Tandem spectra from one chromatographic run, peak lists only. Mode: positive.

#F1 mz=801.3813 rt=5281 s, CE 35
1. [401.3120] 100
2. [629.5446] 61
3. [783.6180] 35
4. [741.6845] 29
5. [755.3831] 24
6. [625.5307] 23
7. [782.6883] 21
8. [659.6721] 20
9. [463.4576] 18
10. [713.4964] 17
11. [757.5145] 17
12. [433.3091] 16
13. [443.1826] 15
14. [283.1974] 15
15. [355.3977] 15
16. [597.3782] 14
17. [509.3026] 14
18. [569.3351] 14
19. [397.2825] 13
20. [447.5353] 13
21. [457.5037] 13
22. [493.3074] 13

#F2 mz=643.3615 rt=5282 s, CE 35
1. [625.4949] 100
2. [467.5161] 83
3. [583.5743] 56
4. [559.5430] 28
5. [369.2204] 27
6. [471.4976] 19
7. [453.4336] 19
8. [439.4973] 17
9. [555.4180] 17
10. [383.2627] 16
11. [624.4699] 15
12. [493.3967] 15
13. [517.3130] 14
14. [531.4604] 14
15. [355.3385] 14
16. [615.5147] 14
17. [479.3796] 14
18. [505.3420] 13
19. [545.3616] 13
20. [607.6180] 12
21. [465.4927] 12
22. [341.2215] 12

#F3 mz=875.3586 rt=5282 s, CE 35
1. [814.6086] 100
2. [856.5063] 100
3. [838.4008] 71
4. [716.4626] 54
5. [857.3492] 45
6. [496.5687] 36
7. [721.5192] 35
8. [730.8954] 33
9. [423.0885] 31
10. [529.3580] 31
11. [831.9138] 31
12. [517.1015] 30
13. [489.4113] 30
14. [697.4153] 29
15. [695.5085] 29
16. [702.6664] 29
17. [842.3497] 27
18. [815.7612] 26
19. [457.5490] 25
20. [830.1413] 25
21. [612.5755] 24
22. [537.6694] 21

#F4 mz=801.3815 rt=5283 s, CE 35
1. [401.2809] 100
2. [629.5816] 78
3. [783.5956] 74
4. [625.5326] 29
5. [597.3716] 27
6. [782.5919] 25
7. [663.3621] 24
8. [329.4019] 21
9. [741.7000] 20
10. [713.4883] 20
11. [427.3176] 19
12. [659.5621] 19
13. [369.1799] 18
14. [467.5590] 17
15. [521.4322] 17
16. [409.4168] 17
17. [611.4124] 16
18. [413.3862] 16
19. [541.4417] 16
20. [397.1251] 16
21. [641.5662] 16
22. [341.4125] 15

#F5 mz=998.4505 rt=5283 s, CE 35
1. [867.5684] 100
2. [893.2853] 94
3. [979.7645] 75
4. [980.6785] 66
5. [807.7339] 47
6. [728.7642] 37
7. [459.3386] 33
8. [954.3601] 31
9. [923.5112] 28
10. [961.8123] 28
11. [439.5140] 26
12. [552.6638] 25
13. [770.1335] 24
14. [623.6016] 20
15. [939.5529] 19
16. [810.6157] 19
17. [593.4598] 19
18. [298.9500] 18
19. [850.4646] 18
20. [765.4022] 18
21. [919.9092] 16
22. [869.3323] 16

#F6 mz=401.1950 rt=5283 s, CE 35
1. [384.2187] 100
2. [314.2478] 85
3. [318.2642] 54
4. [356.2625] 46
5. [155.0729] 44
6. [244.2115] 43
7. [340.2755] 42
8. [332.2676] 38
9. [284.2487] 38
10. [156.0648] 36
11. [169.0880] 33
12. [170.0771] 30
13. [304.1694] 30
14. [226.1320] 28
15. [141.0555] 27
16. [230.1899] 27
17. [212.1535] 27
18. [216.1646] 25
19. [317.1837] 22
20. [256.1796] 21
21. [154.0714] 20
22. [167.0320] 20

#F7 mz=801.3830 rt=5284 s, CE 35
1. [401.3635] 100
2. [629.4967] 49
3. [783.6380] 32
4. [782.7379] 28
5. [663.5253] 27
6. [713.4470] 22
7. [741.6227] 22
8. [643.4596] 21
9. [659.5539] 20
10. [367.4509] 18
11. [239.2033] 18
12. [625.5413] 17
13. [695.5977] 17
14. [341.1969] 16
15. [453.4174] 16
16. [597.5895] 16
17. [287.3120] 16
18. [373.3554] 15
19. [660.7285] 14
20. [409.4810] 14
21. [329.3306] 14
22. [467.4133] 14

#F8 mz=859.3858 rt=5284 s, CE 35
1. [441.3073] 100
2. [841.4478] 55
3. [670.3472] 38
4. [824.2256] 26
5. [729.4691] 17
6. [740.4689] 17
7. [688.6786] 17
8. [309.2188] 16
9. [828.4907] 16
10. [793.1957] 15
11. [660.1863] 15
12. [772.4639] 14
13. [802.2813] 14
14. [643.6617] 13
15. [735.8566] 13
16. [842.1639] 13
17. [611.6159] 12
18. [798.7422] 12
19. [801.1203] 11
20. [815.2178] 11
21. [503.8655] 11
22. [760.3332] 11

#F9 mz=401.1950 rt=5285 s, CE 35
1. [384.1837] 100
2. [314.2790] 90
3. [318.2135] 55
4. [356.2684] 54
5. [340.2878] 47
6. [155.0529] 47
7. [284.2573] 41
8. [244.1836] 40
9. [156.0708] 39
10. [332.2187] 36
11. [169.0901] 33
12. [304.1344] 33
13. [230.1693] 32
14. [226.1146] 32
15. [141.0319] 31
16. [212.2174] 28
17. [170.0519] 28
18. [216.1615] 27
19. [142.0632] 26
20. [385.2505] 24
21. [256.2083] 24
22. [243.1650] 23

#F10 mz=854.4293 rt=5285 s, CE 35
1. [837.6328] 100
2. [838.6999] 46
3. [348.2718] 33
4. [767.4854] 32
5. [613.4970] 31
6. [437.3998] 28
7. [749.3322] 27
8. [726.6108] 26
9. [829.6384] 24
10. [709.4279] 24
11. [694.4973] 24
12. [681.5893] 22
13. [451.3591] 21
14. [780.6697] 19
15. [686.3572] 19
16. [646.3580] 18
17. [781.6962] 18
18. [782.7432] 16
19. [453.2040] 16
20. [604.7296] 16
21. [747.0797] 16
22. [809.9763] 15

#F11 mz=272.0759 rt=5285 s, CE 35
1. [204.0603] 100
2. [202.9480] 68
3. [254.1360] 25
4. [187.0273] 19
5. [229.0473] 14
6. [244.2407] 12
7. [172.8973] 10
8. [253.0826] 9
9. [257.1079] 7
10. [215.0756] 7
11. [171.1269] 6
12. [201.1620] 6
13. [197.2104] 6
14. [231.1465] 6
15. [255.0426] 6
16. [147.1358] 5
17. [188.0125] 4
18. [235.2653] 4
19. [242.0560] 3
20. [174.1477] 3
21. [256.1790] 3
22. [225.0924] 3

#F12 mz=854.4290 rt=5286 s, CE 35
1. [838.4775] 100
2. [837.5760] 83
3. [646.9300] 72
4. [709.6537] 47
5. [812.1675] 47
6. [625.4191] 47
7. [809.6955] 45
8. [548.5811] 42
9. [727.8354] 40
10. [726.3040] 33
11. [574.6006] 28
12. [638.5893] 25
13. [477.2875] 25
14. [771.3885] 24
15. [688.8010] 24
16. [726.9257] 23
17. [767.6938] 23
18. [781.5768] 23
19. [685.7158] 22
20. [823.5511] 22
21. [741.8132] 21
22. [724.3636] 21

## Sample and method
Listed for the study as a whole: Petroselinum crispum, blank sample
Mass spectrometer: LTQ-FT (Thermo Fisher Scientific)
Run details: cultivar: Paramount; organism: Petroselinum crispum; tissue: root; treatment: cultivation shelf grown
Title: LC-MS analysis of parsley
Repository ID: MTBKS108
